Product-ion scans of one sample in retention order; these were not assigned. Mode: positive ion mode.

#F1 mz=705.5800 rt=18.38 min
high [above 25% of base peak]	184.076 185.073
mid [5-25%]	186.039 686.616 687.627

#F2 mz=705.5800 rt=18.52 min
high [above 25% of base peak]	184.073 185.076
mid [5-25%]	186.077

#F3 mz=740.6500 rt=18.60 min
high [above 25% of base peak]	184.094 185.059
mid [5-25%]	186.073 599.594 710.930 722.752

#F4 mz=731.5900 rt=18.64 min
high [above 25% of base peak]	184.094 185.122
mid [5-25%]	186.096 682.268 713.677

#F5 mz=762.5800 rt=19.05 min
high [above 25% of base peak]	184.073 185.077 186.077
mid [5-25%]	187.081
low [below 5%]	124.999

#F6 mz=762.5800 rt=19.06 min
high [above 25% of base peak]	184.078 185.036 186.071
mid [5-25%]	187.080

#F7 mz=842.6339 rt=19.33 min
high [above 25% of base peak]	146.982 184.073 659.500
mid [5-25%]	637.517 783.491
low [below 5%]	121.874 181.907 217.172 229.062 299.810 322.815 325.038 374.763 387.778 486.315 487.052 513.246

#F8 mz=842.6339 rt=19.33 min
high [above 25% of base peak]	783.562 784.741
mid [5-25%]	659.519

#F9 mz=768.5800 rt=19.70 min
high [above 25% of base peak]	184.073
mid [5-25%]	185.052 527.336
low [below 5%]	526.345

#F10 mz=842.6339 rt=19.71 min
high [above 25% of base peak]	783.628 784.680
mid [5-25%]	184.121 782.696
low [below 5%]	701.708

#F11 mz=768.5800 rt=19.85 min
high [above 25% of base peak]	184.061
mid [5-25%]	185.038 527.412 709.578
low [below 5%]	186.052 587.683

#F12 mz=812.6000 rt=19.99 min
high [above 25% of base peak]	184.056
mid [5-25%]	185.010 752.568 753.546 812.590
low [below 5%]	769.541

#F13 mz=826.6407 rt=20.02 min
high [above 25% of base peak]	767.558 768.647
mid [5-25%]	184.086 336.356 463.479 464.469 504.501 563.938 641.586 643.569 764.693 766.114 766.906 791.605 794.724 796.943 808.566 810.907

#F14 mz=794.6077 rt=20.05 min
high [above 25% of base peak]	184.089 735.535
mid [5-25%]	611.569

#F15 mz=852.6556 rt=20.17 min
high [above 25% of base peak]	735.725 792.550 793.640 794.667
mid [5-25%]	478.532 488.674 579.516 669.613 711.627 816.885 817.689 834.718 835.749 838.762
low [below 5%]	582.352 767.983 796.951 827.495

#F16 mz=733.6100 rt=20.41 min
high [above 25% of base peak]	184.073 185.076
mid [5-25%]	186.077

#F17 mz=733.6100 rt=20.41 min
high [above 25% of base peak]	184.070 185.058
mid [5-25%]	186.041 715.784

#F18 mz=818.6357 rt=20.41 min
high [above 25% of base peak]	760.653
mid [5-25%]	184.065 759.669
low [below 5%]	676.249 758.630

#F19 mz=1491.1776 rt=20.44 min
high [above 25% of base peak]	731.621 760.639 943.715
mid [5-25%]	774.648 943.100
low [below 5%]	745.667

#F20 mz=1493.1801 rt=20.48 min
high [above 25% of base peak]	731.653 732.651 733.668 760.646 761.646 762.644 943.758 944.749 945.718
mid [5-25%]	775.719
low [below 5%]	774.716 776.732

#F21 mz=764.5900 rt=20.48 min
high [above 25% of base peak]	184.073 185.077 186.077
mid [5-25%]	187.081
low [below 5%]	124.999

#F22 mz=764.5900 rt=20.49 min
high [above 25% of base peak]	184.022 185.034 186.036
mid [5-25%]	187.050 637.035
low [below 5%]	478.419 504.468 577.555 735.661

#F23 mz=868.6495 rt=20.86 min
high [above 25% of base peak]	810.719
mid [5-25%]	502.334 506.466 808.716 809.720
low [below 5%]	584.410

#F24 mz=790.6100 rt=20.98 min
high [above 25% of base peak]	184.073 185.076 186.077
mid [5-25%]	187.081
low [below 5%]	124.999

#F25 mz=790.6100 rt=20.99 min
high [above 25% of base peak]	184.031 185.057 186.053
mid [5-25%]	187.104

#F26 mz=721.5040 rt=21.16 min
high [above 25% of base peak]	184.073
mid [5-25%]	185.076 186.077 280.298
low [below 5%]	96.030 620.024 683.433 691.035

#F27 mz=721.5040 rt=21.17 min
high [above 25% of base peak]	184.093 597.544
mid [5-25%]	185.180 186.104 283.257 379.039 575.744 580.621 591.625 661.593 663.505 703.653
low [below 5%]	284.355 293.033 375.172 465.216 561.208 603.572

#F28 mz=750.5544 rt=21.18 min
high [above 25% of base peak]	184.073 185.076
mid [5-25%]	146.981 186.077 387.287 626.519
low [below 5%]	604.536

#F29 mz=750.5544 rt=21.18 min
high [above 25% of base peak]	184.063 625.587 626.562
mid [5-25%]	185.027 364.330 387.286 390.312 392.289 663.622 706.562 732.619
low [below 5%]	186.074 359.246 603.695 651.662 707.583

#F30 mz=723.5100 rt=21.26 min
high [above 25% of base peak]	599.558 625.629 663.463 664.595
mid [5-25%]	184.148 184.986 186.116 593.599 598.653 603.606 705.364 706.530
low [below 5%]	439.337 665.463 680.716 687.691 714.281

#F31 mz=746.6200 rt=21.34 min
high [above 25% of base peak]	184.074 605.550
mid [5-25%]	185.038 603.563 604.593 728.633

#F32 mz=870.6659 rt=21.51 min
high [above 25% of base peak]	812.734
mid [5-25%]	811.596
low [below 5%]	184.078

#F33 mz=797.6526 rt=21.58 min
high [above 25% of base peak]	184.048
mid [5-25%]	185.015 737.593 779.644
low [below 5%]	738.560

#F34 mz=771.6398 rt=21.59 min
high [above 25% of base peak]	184.077
mid [5-25%]	711.602 712.594 753.705

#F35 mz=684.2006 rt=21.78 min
high [above 25% of base peak]	149.045 221.084 225.042 341.017 355.069 359.027 429.088
mid [5-25%]	147.065 207.032 223.063 239.094 266.284 266.999 281.050 285.009 299.061 400.984 475.002

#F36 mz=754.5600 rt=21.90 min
high [above 25% of base peak]	392.316 393.301 394.267 736.603
mid [5-25%]	361.267 362.244 363.239 735.623

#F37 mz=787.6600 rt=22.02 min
high [above 25% of base peak]	184.039 185.010
mid [5-25%]	186.026 769.710
low [below 5%]	768.831

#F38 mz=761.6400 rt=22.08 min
high [above 25% of base peak]	184.048
mid [5-25%]	185.067 186.034 743.720

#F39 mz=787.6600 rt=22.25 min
high [above 25% of base peak]	184.064
mid [5-25%]	185.060 186.114 769.684
low [below 5%]	768.691

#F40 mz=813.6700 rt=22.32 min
high [above 25% of base peak]	184.070
mid [5-25%]	185.051 186.046 794.734 795.718

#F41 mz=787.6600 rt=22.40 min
high [above 25% of base peak]	184.027
mid [5-25%]	185.030 186.015 768.687 769.679

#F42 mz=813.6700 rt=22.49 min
high [above 25% of base peak]	184.015
mid [5-25%]	185.017 186.045 753.607 794.691 795.701
low [below 5%]	813.671

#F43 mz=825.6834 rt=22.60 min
high [above 25% of base peak]	184.054
mid [5-25%]	765.535 766.592 795.488 796.349 807.719

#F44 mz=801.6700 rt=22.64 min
high [above 25% of base peak]	184.060
mid [5-25%]	185.068 782.802 783.794
low [below 5%]	186.064

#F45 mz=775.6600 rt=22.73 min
high [above 25% of base peak]	184.055
mid [5-25%]	185.029 186.020 756.790 757.714

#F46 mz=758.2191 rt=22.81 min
high [above 25% of base peak]	149.045 184.073 221.084 225.043 281.050 299.061 341.017 355.069 359.028 415.036
mid [5-25%]	147.065 167.055 207.032 239.094 285.009 326.965 344.976 429.088

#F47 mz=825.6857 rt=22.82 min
high [above 25% of base peak]	184.019
mid [5-25%]	765.621 766.609 796.200 807.690

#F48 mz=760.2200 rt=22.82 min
high [above 25% of base peak]	184.073
mid [5-25%]	149.045 221.084 225.043 281.050 282.050 283.048 299.061 301.058 341.017 343.015 355.069 357.067 359.027 361.026 415.036 417.034
low [below 5%]	300.062

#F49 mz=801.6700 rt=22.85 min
high [above 25% of base peak]	184.108
mid [5-25%]	185.042 782.792 783.792

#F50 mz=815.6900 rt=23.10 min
high [above 25% of base peak]	184.023 185.022 797.764 815.678
mid [5-25%]	186.016 756.603
low [below 5%]	691.748 755.658

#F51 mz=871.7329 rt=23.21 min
high [above 25% of base peak]	688.577 812.603 813.769
mid [5-25%]	633.456 687.927 689.649 811.538 836.842 853.102 853.761 854.708
low [below 5%]	557.341 615.072 686.668 836.047 840.288

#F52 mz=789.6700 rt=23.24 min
high [above 25% of base peak]	184.065
mid [5-25%]	185.026 770.799 771.777

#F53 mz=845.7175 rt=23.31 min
high [above 25% of base peak]	184.109 816.384 827.804 836.573 845.707
mid [5-25%]	460.370 461.344 530.206 531.081 607.494 630.657 631.663 662.513 786.660 787.739 807.145 809.843 810.716

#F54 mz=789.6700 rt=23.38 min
high [above 25% of base peak]	184.055
mid [5-25%]	185.076 770.715 771.761
low [below 5%]	186.043

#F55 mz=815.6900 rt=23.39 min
high [above 25% of base peak]	184.066 185.092 797.808
mid [5-25%]	186.068
low [below 5%]	797.180

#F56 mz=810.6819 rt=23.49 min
high [above 25% of base peak]	184.073 626.582 627.587 750.576 751.579
mid [5-25%]	146.982
low [below 5%]	125.000 262.252

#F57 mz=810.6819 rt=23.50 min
high [above 25% of base peak]	750.651 751.614 792.688
mid [5-25%]	630.684
low [below 5%]	184.017 626.632 629.691 648.736 669.680

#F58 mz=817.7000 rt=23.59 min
high [above 25% of base peak]	184.046 185.063
mid [5-25%]	186.047 799.781 817.711
low [below 5%]	788.696

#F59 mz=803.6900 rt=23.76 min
high [above 25% of base peak]	184.084
mid [5-25%]	185.039 784.756 785.771

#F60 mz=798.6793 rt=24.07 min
high [above 25% of base peak]	184.073
mid [5-25%]	185.076 264.268
low [below 5%]	282.278

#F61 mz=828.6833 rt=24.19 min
high [above 25% of base peak]	183.991
mid [5-25%]	768.639 798.432 799.315 828.694
low [below 5%]	769.638 810.775

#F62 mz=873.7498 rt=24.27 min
high [above 25% of base peak]	635.576 690.588 814.608 815.839 837.852 838.825 855.675 856.536
mid [5-25%]	184.135 526.251 590.595 599.647 634.527 711.910 722.227 743.658 813.550 844.586

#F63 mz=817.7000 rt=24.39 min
high [above 25% of base peak]	184.050 185.062 799.756
mid [5-25%]	186.042

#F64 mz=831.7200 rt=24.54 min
high [above 25% of base peak]	184.017 185.032 813.748
mid [5-25%]	186.022
low [below 5%]	812.662

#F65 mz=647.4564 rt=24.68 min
high [above 25% of base peak]	647.459
mid [5-25%]	441.292
low [below 5%]	147.117 189.164 291.114 347.177 385.229 403.240 442.295 591.396 592.400

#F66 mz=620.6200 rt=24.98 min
high [above 25% of base peak]	265.292 601.722 602.650
mid [5-25%]	250.292 251.295 266.274 589.708
low [below 5%]	282.310 283.306 355.418 590.685

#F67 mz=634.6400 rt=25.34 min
high [above 25% of base peak]	264.268 265.271 266.274
mid [5-25%]	252.268 253.272 282.279 283.282 284.284 368.388 616.636
low [below 5%]	254.275 634.643

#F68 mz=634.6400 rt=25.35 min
high [above 25% of base peak]	264.333 265.281 615.732 616.675
mid [5-25%]	266.282 282.293 283.302 603.701 604.687
low [below 5%]	368.425 369.409

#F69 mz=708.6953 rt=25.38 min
high [above 25% of base peak]	632.701 650.698 663.568 690.697 691.679
mid [5-25%]	411.412 435.469 623.480 634.564 647.684 648.475 649.538 652.105 662.602 672.872 690.077
low [below 5%]	458.875 625.362

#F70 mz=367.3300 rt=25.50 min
high [above 25% of base peak]	133.078 145.093 147.101 159.115 161.146 173.137 187.120 199.104 201.161 213.174 219.203 227.159 241.226 247.261 255.231 273.257 311.286 349.241

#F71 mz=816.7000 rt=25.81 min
high [above 25% of base peak]	799.777
mid [5-25%]	184.050 518.481 519.473 520.491 521.471 598.548 599.556 781.692 798.755
low [below 5%]	517.511 601.544 675.726

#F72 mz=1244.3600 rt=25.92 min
high [above 25% of base peak]	1226.182 1227.213
mid [5-25%]	577.122 735.632 794.335 860.918 908.158 915.607 954.124 1050.119 1082.001 1144.026 1159.703 1181.027 1184.271 1186.988 1199.505 1213.134

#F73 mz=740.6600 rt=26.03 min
high [above 25% of base peak]	338.341 440.380 441.384 522.459 523.461 704.690 722.699
mid [5-25%]	95.085 310.310 320.329 328.319 356.352 439.378 467.402 494.430 495.430 521.453 551.489

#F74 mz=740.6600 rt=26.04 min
high [above 25% of base peak]	439.420 440.464 441.423 522.566 523.544 722.821
mid [5-25%]	466.492 467.498 468.519 494.506 495.509 521.596 550.577 551.564 579.599 704.782 723.740
low [below 5%]	469.525

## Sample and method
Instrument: LTQ Velos ETD
Run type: pooled QC
Method: LC-MS/MS lipidomics, positive mode
Data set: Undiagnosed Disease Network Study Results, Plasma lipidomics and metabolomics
